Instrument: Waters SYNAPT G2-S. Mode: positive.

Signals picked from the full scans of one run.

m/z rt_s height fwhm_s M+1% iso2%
599.492 100 5.9e2 21 - -
196.001 100 5.3e2 38 - -
899.721 100 4.8e2 19 - -
570.418 101 8.6e2 16 - -
597.089 101 8.0e2 12 - -
881.738 101 7.3e2 12 - -
395.160 101 6.3e2 8 - -
575.508 101 5.1e2 21 - -
495.241 101 4.8e2 44 - -
523.469 102 1.2e3 39 - -
621.486 102 8.8e2 15 - -
397.269 102 6.1e2 62 - -
917.699 102 5.3e2 14 - -
898.728 103 1.0e3 18 - -
894.688 103 8.3e2 18 - -
313.272 103 8.1e2 44 - -
537.475 103 6.6e2 9 - -
521.456 103 5.3e2 19 - -
165.114 103 5.0e2 27 - -
122.964 106 8.6e2 75 - -
551.499 107 1.6e3 92 39 -
921.735 107 1.0e3 12 - -
614.445 107 7.8e2 35 - -
305.154 107 6.3e2 8 - -
385.342 107 4.8e2 41 - -
551.507 108 9.5e2 21 - -
219.055 108 7.0e2 15 - -
637.461 108 6.7e2 25 - -
409.265 108 6.4e2 20 - -
843.685 108 5.4e2 7 - -
367.332 108 5.2e2 12 - -
441.328 108 5.1e2 16 - -
617.509 108 5.0e2 25 - -
551.492 109 1.0e3 22 - -
613.054 110 8.2e2 5 - -
453.356 110 5.4e2 9 - -
227.204 111 8.5e2 20 - -
565.513 111 5.3e2 37 - -
411.307 111 4.9e2 6 - -
881.750 112 9.4e2 71 - -
